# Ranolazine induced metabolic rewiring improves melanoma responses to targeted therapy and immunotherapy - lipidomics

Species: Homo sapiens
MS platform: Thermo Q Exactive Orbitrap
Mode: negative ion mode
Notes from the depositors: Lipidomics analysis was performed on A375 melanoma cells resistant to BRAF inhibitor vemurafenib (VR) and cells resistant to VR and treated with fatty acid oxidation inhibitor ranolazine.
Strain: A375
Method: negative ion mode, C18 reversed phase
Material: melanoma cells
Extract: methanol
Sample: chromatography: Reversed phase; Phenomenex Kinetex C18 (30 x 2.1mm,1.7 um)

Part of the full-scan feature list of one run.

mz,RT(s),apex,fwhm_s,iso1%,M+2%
251.165,60,6.0e3,2,-,-
239.140,60,6.6e3,11,-,-
213.124,61,6.3e3,4,-,-
217.854,61,6.3e3,12,-,-
327.145,62,7.6e3,13,-,-
371.066,62,5.9e3,4,-,-
489.177,62,1.2e4,9,-,-
286.166,62,7.0e3,4,-,-
188.129,62,7.7e3,30,-,-
289.166,63,6.4e3,11,-,-
299.114,64,7.4e3,4,-,-
267.160,64,6.5e3,5,-,-
277.145,64,8.7e3,23,-,-
165.055,64,8.6e3,20,-,-
163.039,64,6.9e3,13,-,-
216.992,64,6.7e3,12,-,-
251.165,64,6.6e3,9,-,-
212.910,65,8.6e3,5,-,-
156.102,65,6.4e3,15,-,-
317.125,65,5.8e3,5,-,-
299.044,65,8.9e3,28,-,-
142.086,65,5.6e3,6,-,-
344.244,66,1.1e4,28,-,-
459.260,66,7.4e3,6,-,-
220.109,66,6.9e3,3,-,-
387.166,66,6.3e3,4,-,-
166.050,66,6.7e3,18,-,-
429.250,66,5.3e3,4,-,-
255.222,67,1.3e4,15,-,-
447.224,67,5.6e3,5,-,-
236.977,67,1.2e4,76,-,-
457.245,67,6.2e3,3,-,-
299.027,67,5.5e3,2,-,-
385.187,68,7.9e3,10,-,-
216.853,68,2.8e4,53,-,-
361.187,68,8.5e3,8,-,-
236.971,68,8.4e4,98,-,-
191.082,68,6.4e3,5,-,-
131.060,68,5.3e3,3,-,-
259.082,69,7.1e3,3,-,-
311.150,69,5.6e3,2,-,-
180.855,69,7.3e3,3,-,-
399.203,70,7.4e3,9,-,-
429.081,70,1.3e4,4,-,-
220.109,70,7.3e3,2,-,-
401.182,70,6.8e3,3,-,-
399.239,70,6.2e3,4,-,-
203.023,70,4.9e4,102,-,-
289.087,70,1.3e4,7,-,-
255.247,70,1.2e4,15,-,-
459.166,70,9.6e3,7,-,-
267.124,70,7.4e3,19,-,-
226.145,70,6.6e3,14,-,-
345.192,70,6.2e3,7,-,-
413.218,70,6.1e3,9,-,-
239.067,71,1.2e4,59,-,-
433.208,71,6.6e3,5,-,-
325.166,71,6.1e3,4,-,-
175.133,71,5.7e3,4,-,-
161.071,71,5.4e3,3,-,-
305.161,71,5.2e3,7,-,-
345.229,72,1.2e4,31,-,-
181.123,72,6.7e3,9,-,-
497.168,72,1.8e4,12,-,-
223.134,72,1.6e4,85,-,-
361.224,72,9.3e3,22,-,-
375.166,72,6.9e3,7,-,-
221.155,72,4.8e3,2,-,-
165.019,72,5.7e3,4,-,-
503.250,73,7.1e3,4,-,-
236.105,73,5.5e3,2,-,-
248.080,74,2.5e4,11,-,-
371.208,74,9.3e3,18,-,-
419.229,74,7.6e3,11,-,-
161.035,74,7.0e3,5,-,-
347.040,74,6.8e3,5,-,-
196.097,74,6.1e3,5,-,-
286.166,74,5.8e3,7,-,-
412.967,74,3.4e4,5,-,-
281.140,74,8.0e3,12,-,-
368.977,74,8.9e4,6,10,-
255.222,74,1.2e4,4,-,-
357.156,74,7.3e3,16,-,-
249.150,75,7.3e3,8,-,-
309.171,75,7.6e3,16,-,-
297.280,75,6.9e3,13,-,-
224.027,76,5.3e4,8,-,-
240.059,76,2.2e4,9,-,-
210.848,76,6.8e3,8,-,-
190.985,76,6.7e3,5,-,-
385.223,76,6.3e3,6,-,-
241.057,76,1.7e4,10,-,-
202.029,76,1.2e4,18,-,-
215.051,76,9.4e3,33,-,-
158.892,76,7.5e3,4,-,-
389.218,76,6.3e3,10,-,-
162.913,76,5.9e3,3,-,-
283.248,76,5.3e3,3,-,-
293.176,76,1.8e4,40,-,-
216.998,76,1.1e4,3,-,-
207.124,76,9.1e3,3,-,-
251.165,76,6.3e3,6,-,-
202.108,76,6.1e3,3,-,-
174.113,76,5.9e3,11,-,-
225.025,77,3.9e4,12,-,-
433.245,77,7.4e3,13,-,-
175.133,77,6.7e3,4,-,-
192.102,77,5.7e3,8,-,-
248.582,77,9.0e3,2,-,-
163.076,77,8.8e3,43,-,-
289.166,77,7.4e3,13,-,-
251.129,77,7.3e3,9,-,-
431.192,77,6.6e3,8,-,-
383.208,77,6.2e3,3,-,-
180.855,77,5.3e3,2,-,-
167.143,78,8.5e3,5,-,-
165.019,78,6.6e3,6,-,-
136.039,78,8.1e3,8,-,-
487.255,78,7.5e3,15,-,-
199.061,78,6.8e3,4,-,-
275.114,78,5.4e3,4,-,-
445.187,79,1.1e4,23,-,-
303.855,79,7.3e3,6,-,-
317.124,79,6.2e3,9,-,-
205.109,79,5.7e3,4,-,-
475.255,79,9.6e3,12,-,-
281.176,79,6.8e3,19,-,-
211.145,79,6.6e3,5,-,-
445.208,79,6.5e3,6,-,-
265.181,79,5.3e3,5,-,-
447.135,79,3.4e4,15,26,-
504.061,79,1.7e4,4,-,-
411.239,79,1.6e4,5,-,-
311.296,79,9.3e3,19,-,-
221.155,79,7.6e3,5,-,-
477.270,79,7.0e3,6,-,-
255.247,80,1.3e4,6,-,-
127.014,80,8.0e3,27,-,-
433.208,80,7.8e3,7,-,-
195.066,80,6.6e3,18,-,-
222.952,80,8.3e3,9,-,-
165.055,80,7.5e3,13,-,-
198.864,80,6.3e3,4,-,-
212.979,80,5.8e3,4,-,-
197.129,81,7.9e3,3,-,-
204.114,81,5.5e3,5,-,-
255.088,81,1.1e4,30,-,-
417.192,81,9.8e3,8,-,-
347.172,81,9.0e3,28,-,-
311.187,81,8.3e3,28,-,-
270.165,81,5.5e3,6,-,-
235.974,81,1.6e5,98,-,-
230.977,81,1.6e4,92,-,-
225.124,81,6.7e3,5,-,-
216.928,81,6.4e3,4,-,-
146.081,81,6.2e3,3,-,-
287.995,82,9.0e3,7,-,-
487.255,82,8.1e3,4,-,-
267.160,82,6.5e3,3,-,-
150.001,82,2.2e4,126,-,-
255.222,82,1.4e4,6,-,-
231.978,83,1.0e4,45,-,-
429.250,83,8.5e3,10,-,-
200.092,83,6.7e3,4,-,-
206.850,83,6.2e3,5,-,-
182.950,83,9.6e3,34,-,-
177.055,83,7.4e3,4,-,-
355.213,83,7.1e3,3,-,-
217.854,83,5.9e3,7,-,-
401.182,84,1.1e4,21,-,-
221.154,84,9.6e3,8,-,-
431.192,84,8.3e3,3,-,-
228.124,84,6.9e3,4,-,-
405.213,84,6.3e3,3,-,-
375.239,84,1.5e4,13,-,-
531.281,84,8.1e3,8,-,-
299.114,84,7.9e3,13,-,-
317.124,84,7.3e3,7,-,-
323.186,84,7.0e3,4,-,-
437.119,84,8.5e3,2,-,-
183.077,84,5.4e3,2,-,-
435.122,85,2.4e4,4,-,-
471.260,85,8.8e3,3,-,-
167.107,85,8.0e3,37,-,-
180.066,85,8.0e3,33,-,-
339.181,85,9.1e3,8,-,-
345.192,85,7.1e3,14,-,-
403.234,85,6.7e3,6,-,-
255.222,86,1.4e4,6,-,-
209.154,86,9.1e3,29,-,-
391.198,86,7.9e3,18,-,-
515.286,86,7.6e3,4,-,-
165.019,86,6.4e3,3,-,-
167.143,86,6.0e3,3,-,-
255.247,86,1.3e4,9,-,-
130.058,86,8.6e3,43,-,-
383.244,86,7.7e3,4,-,-
277.145,86,7.4e3,11,-,-
283.248,86,6.0e3,4,-,-
419.229,87,1.0e4,14,-,-
